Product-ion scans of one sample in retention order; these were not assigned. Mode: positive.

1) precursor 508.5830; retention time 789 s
Masse 508.5769 Int. 999, Masse 506.4651 Int. 60, Masse 506.2302 Int. 27, Masse 264.0001 Int. 27, Masse 243.9373 Int. 25, Masse 286.8004 Int. 24, Masse 173.1319 Int. 24, Masse 163.0368 Int. 23, Masse 167.1074 Int. 23, Masse 208.1350 Int. 23, Masse 258.2692 Int. 23, Masse 471.3701 Int. 22, Masse 116.0607 Int. 22, Masse 197.1300 Int. 22

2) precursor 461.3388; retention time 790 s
Masse 461.3373 Int. 999, Masse 459.3212 Int. 338, Masse 459.3780 Int. 218, Masse 226.9485 Int. 175, Masse 418.3326 Int. 170, Masse 393.2120 Int. 157, Masse 243.9342 Int. 137, Masse 377.2984 Int. 124, Masse 264.0906 Int. 122, Masse 307.2255 Int. 118, Masse 420.0848 Int. 116, Masse 422.3026 Int. 116, Masse 459.2685 Int. 107, Masse 168.0065 Int. 100

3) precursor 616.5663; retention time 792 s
Masse 616.5646 Int. 999, Masse 150.1272 Int. 158, Masse 614.5652 Int. 130, Masse 436.2627 Int. 62, Masse 107.0869 Int. 62, Masse 204.9444 Int. 62, Masse 479.3519 Int. 62, Masse 173.0780 Int. 61, Masse 217.1058 Int. 60, Masse 137.1067 Int. 58, Masse 381.2930 Int. 58, Masse 235.1605 Int. 57, Masse 604.0613 Int. 55, Masse 175.9542 Int. 54

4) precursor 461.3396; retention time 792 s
Masse 461.3404 Int. 999, Masse 459.3270 Int. 311, Masse 359.1987 Int. 269, Masse 135.0013 Int. 152, Masse 116.0571 Int. 129, Masse 150.1256 Int. 123, Masse 327.1915 Int. 121, Masse 179.1124 Int. 117, Masse 107.9702 Int. 113, Masse 200.9525 Int. 113, Masse 91.0547 Int. 111, Masse 215.0405 Int. 111, Masse 332.1455 Int. 108, Masse 226.9579 Int. 104

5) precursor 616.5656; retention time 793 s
Masse 616.5623 Int. 999, Masse 226.9506 Int. 127, Masse 614.5635 Int. 114, Masse 150.1273 Int. 101, Masse 582.3036 Int. 87, Masse 310.3066 Int. 75, Masse 172.1133 Int. 74, Masse 156.9910 Int. 73, Masse 312.3099 Int. 73, Masse 506.3633 Int. 73, Masse 108.0819 Int. 72, Masse 393.2931 Int. 71, Masse 614.4553 Int. 71, Masse 280.2609 Int. 70

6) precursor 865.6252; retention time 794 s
Masse 865.6197 Int. 999, Masse 495.2971 Int. 160, Masse 184.0759 Int. 144, Masse 477.3328 Int. 142, Masse 150.1266 Int. 127, Masse 413.2707 Int. 75, Masse 493.3350 Int. 75, Masse 336.9286 Int. 72, Masse 446.9270 Int. 63, Masse 393.2979 Int. 58, Masse 173.0754 Int. 55, Masse 353.0928 Int. 55, Masse 200.9525 Int. 53, Masse 466.5247 Int. 52

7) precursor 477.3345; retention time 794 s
Masse 477.3326 Int. 999, Masse 475.3214 Int. 217, Masse 437.2667 Int. 183, Masse 475.3981 Int. 178, Masse 413.2639 Int. 78, Masse 475.1030 Int. 71, Masse 143.0802 Int. 68, Masse 419.2830 Int. 65, Masse 172.1187 Int. 63, Masse 217.1041 Int. 63, Masse 327.2311 Int. 59, Masse 295.1601 Int. 58, Masse 308.2861 Int. 57, Masse 150.1272 Int. 56

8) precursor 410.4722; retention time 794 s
Masse 410.4709 Int. 999, Masse 301.1418 Int. 110, Masse 184.0740 Int. 89, Masse 229.2741 Int. 58, Masse 214.2503 Int. 51, Masse 216.9241 Int. 48, Masse 243.2183 Int. 48, Masse 393.3523 Int. 42, Masse 192.1447 Int. 37, Masse 189.0181 Int. 36, Masse 287.2372 Int. 36, Masse 185.0742 Int. 35, Masse 199.0247 Int. 35, Masse 372.9951 Int. 35

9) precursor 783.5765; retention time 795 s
Masse 393.2965 Int. 999, Masse 413.2650 Int. 355, Masse 394.2996 Int. 223, Masse 184.0725 Int. 112, Masse 414.2698 Int. 99, Masse 301.1412 Int. 46

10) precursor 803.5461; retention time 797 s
Masse 413.2652 Int. 999, Masse 414.2640 Int. 471, Masse 184.0750 Int. 375, Masse 463.3562 Int. 287, Masse 462.3534 Int. 102, Masse 301.1426 Int. 101, Masse 410.4973 Int. 97, Masse 466.5299 Int. 93, Masse 471.2431 Int. 86, Masse 467.5356 Int. 85, Masse 465.3482 Int. 80, Masse 265.9652 Int. 68, Masse 800.5338 Int. 68, Masse 801.6160 Int. 67

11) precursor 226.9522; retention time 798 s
Masse 109.0939 Int. 999, Masse 114.9556 Int. 999, Masse 184.1953 Int. 980, Masse 158.9596 Int. 925, Masse 184.9930 Int. 851, Masse 165.1666 Int. 795, Masse 143.9623 Int. 740, Masse 100.9555 Int. 703, Masse 208.1737 Int. 684, Masse 111.1196 Int. 648, Masse 165.1845 Int. 518

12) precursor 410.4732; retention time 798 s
Masse 410.4714 Int. 999, Masse 184.0738 Int. 124, Masse 236.0575 Int. 120, Masse 206.0985 Int. 116, Masse 172.1140 Int. 64, Masse 124.0236 Int. 58, Masse 262.2488 Int. 58, Masse 408.3616 Int. 55, Masse 363.7895 Int. 52, Masse 110.1023 Int. 52, Masse 187.2253 Int. 52, Masse 286.3103 Int. 52, Masse 185.0823 Int. 50, Masse 125.0185 Int. 48

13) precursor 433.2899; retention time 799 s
Masse 433.2885 Int. 999, Masse 195.0577 Int. 707, Masse 177.0470 Int. 503, Masse 226.9518 Int. 373, Masse 431.3567 Int. 107, Masse 178.0499 Int. 104, Masse 136.0238 Int. 97, Masse 283.2622 Int. 96, Masse 150.0354 Int. 84, Masse 284.2712 Int. 71, Masse 179.0449 Int. 55, Masse 196.0605 Int. 55, Masse 257.2676 Int. 53, Masse 151.0365 Int. 52

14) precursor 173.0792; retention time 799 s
Masse 173.0779 Int. 999, Masse 135.1077 Int. 117, Masse 133.0797 Int. 65, Masse 96.9370 Int. 58, Masse 134.0941 Int. 52, Masse 171.1043 Int. 50, Masse 158.0977 Int. 48, Masse 144.0674 Int. 47, Masse 171.0601 Int. 47, Masse 159.1178 Int. 31

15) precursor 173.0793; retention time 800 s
Masse 173.0786 Int. 999, Masse 155.0596 Int. 104, Masse 145.0822 Int. 99, Masse 129.0177 Int. 97, Masse 148.9284 Int. 89, Masse 137.0743 Int. 85, Masse 135.1055 Int. 66, Masse 160.1010 Int. 64, Masse 60.0656 Int. 57

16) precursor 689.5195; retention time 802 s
Masse 689.5162 Int. 999, Masse 150.1277 Int. 438, Masse 424.1381 Int. 169, Masse 151.1295 Int. 155, Masse 226.9547 Int. 141, Masse 619.5134 Int. 124, Masse 560.5092 Int. 119, Masse 184.0691 Int. 110, Masse 686.4536 Int. 110, Masse 648.7797 Int. 104, Masse 687.6714 Int. 104, Masse 593.5767 Int. 99, Masse 352.8972 Int. 98, Masse 687.0269 Int. 98

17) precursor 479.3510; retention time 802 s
Masse 479.3477 Int. 999, Masse 477.3316 Int. 839, Masse 476.4182 Int. 317, Masse 477.3968 Int. 203, Masse 476.3373 Int. 194, Masse 413.2658 Int. 177, Masse 440.1219 Int. 158, Masse 216.9155 Int. 151, Masse 224.2337 Int. 142, Masse 476.3932 Int. 142, Masse 169.9895 Int. 137, Masse 136.0068 Int. 130, Masse 226.1241 Int. 130, Masse 343.2488 Int. 130

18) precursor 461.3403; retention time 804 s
Masse 461.3383 Int. 999, Masse 459.3212 Int. 120, Masse 150.1294 Int. 108, Masse 260.9390 Int. 106, Masse 452.3036 Int. 101, Masse 135.1216 Int. 99, Masse 406.3014 Int. 99, Masse 393.1996 Int. 96, Masse 413.4207 Int. 96, Masse 430.9048 Int. 96, Masse 268.0693 Int. 94, Masse 459.4721 Int. 94, Masse 182.0088 Int. 93, Masse 402.3271 Int. 93

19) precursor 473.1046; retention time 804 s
Masse 471.1056 Int. 999, Masse 473.1035 Int. 718, Masse 172.1148 Int. 409, Masse 471.3366 Int. 135, Masse 116.0515 Int. 119, Masse 430.3182 Int. 97, Masse 174.1102 Int. 89, Masse 429.1315 Int. 87, Masse 420.5078 Int. 86, Masse 413.2573 Int. 77, Masse 200.9552 Int. 73, Masse 469.3188 Int. 72, Masse 117.0585 Int. 71, Masse 270.9780 Int. 70

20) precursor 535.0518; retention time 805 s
Masse 471.1039 Int. 999, Masse 473.1024 Int. 683, Masse 172.1149 Int. 512, Masse 472.1070 Int. 361, Masse 282.2794 Int. 357, Masse 116.0530 Int. 263, Masse 300.2889 Int. 161, Masse 474.1062 Int. 113, Masse 532.4883 Int. 62, Masse 128.1445 Int. 46, Masse 475.1106 Int. 46

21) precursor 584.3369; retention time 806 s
Masse 584.3331 Int. 999, Masse 282.2785 Int. 351, Masse 150.1258 Int. 187, Masse 172.1173 Int. 136, Masse 156.1360 Int. 107, Masse 539.5166 Int. 88, Masse 455.1797 Int. 85, Masse 456.1919 Int. 85, Masse 395.2185 Int. 84, Masse 582.4337 Int. 77, Masse 582.4865 Int. 69, Masse 363.2446 Int. 68, Masse 284.2919 Int. 66, Masse 396.2209 Int. 60

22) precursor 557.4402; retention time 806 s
Masse 557.4377 Int. 999, Masse 150.1330 Int. 47, Masse 282.1768 Int. 39, Masse 282.2827 Int. 33, Masse 555.5607 Int. 32, Masse 283.2772 Int. 30, Masse 555.2708 Int. 29, Masse 480.1507 Int. 27, Masse 511.3692 Int. 27, Masse 319.2774 Int. 26, Masse 212.2451 Int. 25, Masse 555.4042 Int. 25, Masse 134.9990 Int. 24, Masse 304.2584 Int. 24

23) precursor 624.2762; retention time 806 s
Masse 622.0277 Int. 999, Masse 540.0057 Int. 141, Masse 413.9763 Int. 64, Masse 455.9876 Int. 56, Masse 475.9964 Int. 47, Masse 311.9466 Int. 46, Masse 150.1266 Int. 43, Masse 269.9440 Int. 41, Masse 391.9797 Int. 40

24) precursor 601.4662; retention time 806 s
Masse 601.4669 Int. 999, Masse 395.0991 Int. 392, Masse 150.1277 Int. 391, Masse 599.4771 Int. 261, Masse 338.0323 Int. 212, Masse 135.0009 Int. 171, Masse 339.0354 Int. 167, Masse 599.4198 Int. 152, Masse 398.0914 Int. 120, Masse 172.1135 Int. 113, Masse 352.0376 Int. 110, Masse 136.1130 Int. 105, Masse 397.0948 Int. 94, Masse 415.1017 Int. 89

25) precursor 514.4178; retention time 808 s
Masse 514.4133 Int. 999, Masse 512.5065 Int. 227, Masse 158.9647 Int. 146, Masse 283.2630 Int. 124, Masse 475.3192 Int. 114, Masse 475.3806 Int. 106, Masse 476.3206 Int. 103, Masse 215.0668 Int. 95, Masse 311.2101 Int. 95, Masse 477.3362 Int. 90, Masse 512.5895 Int. 89, Masse 329.2034 Int. 86, Masse 467.4998 Int. 84, Masse 511.3723 Int. 81

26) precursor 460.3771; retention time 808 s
Masse 460.3810 Int. 999, Masse 458.4827 Int. 422, Masse 458.3170 Int. 408, Masse 417.3141 Int. 399, Masse 116.0551 Int. 286, Masse 129.9892 Int. 272, Masse 457.3123 Int. 267, Masse 326.8893 Int. 263, Masse 438.9398 Int. 263, Masse 457.7373 Int. 263, Masse 226.9627 Int. 249, Masse 195.0606 Int. 225, Masse 442.8135 Int. 225, Masse 285.2439 Int. 220

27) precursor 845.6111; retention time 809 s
Masse 845.6063 Int. 999, Masse 673.4553 Int. 350, Masse 150.1278 Int. 306, Masse 279.0861 Int. 225, Masse 842.6591 Int. 216, Masse 184.0709 Int. 205, Masse 251.0896 Int. 201, Masse 684.6409 Int. 178, Masse 786.6019 Int. 160, Masse 466.5311 Int. 152, Masse 297.0968 Int. 150, Masse 184.8902 Int. 130, Masse 249.1701 Int. 127, Masse 467.5411 Int. 121

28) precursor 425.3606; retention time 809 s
Masse 425.3585 Int. 999, Masse 158.9672 Int. 42, Masse 135.0023 Int. 41, Masse 381.3165 Int. 38, Masse 159.1128 Int. 34, Masse 276.0655 Int. 33, Masse 184.1062 Int. 32, Masse 287.1495 Int. 32, Masse 184.8848 Int. 31, Masse 423.3676 Int. 30, Masse 347.3610 Int. 30, Masse 423.3203 Int. 30, Masse 420.2711 Int. 29, Masse 409.3799 Int. 28

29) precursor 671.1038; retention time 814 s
Masse 648.4354 Int. 999, Masse 648.7763 Int. 640, Masse 648.1036 Int. 532, Masse 649.1039 Int. 311, Masse 150.1257 Int. 299, Masse 217.1034 Int. 186, Masse 649.4370 Int. 155, Masse 669.3281 Int. 110, Masse 389.3290 Int. 99, Masse 649.5634 Int. 97, Masse 668.5989 Int. 95, Masse 173.0755 Int. 92, Masse 649.6354 Int. 90, Masse 381.2428 Int. 86

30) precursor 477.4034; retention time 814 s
Masse 477.4015 Int. 999, Masse 475.3914 Int. 182, Masse 256.2631 Int. 157, Masse 475.3221 Int. 91, Masse 308.2926 Int. 69, Masse 474.2902 Int. 60, Masse 439.1342 Int. 59, Masse 282.2759 Int. 55, Masse 284.2903 Int. 55, Masse 172.1186 Int. 49, Masse 442.2359 Int. 46, Masse 228.2260 Int. 44, Masse 135.0014 Int. 43, Masse 393.3210 Int. 42

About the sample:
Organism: Streptococcus sobrinus
Acquired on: maXis
This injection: material: biofilm extract
Project: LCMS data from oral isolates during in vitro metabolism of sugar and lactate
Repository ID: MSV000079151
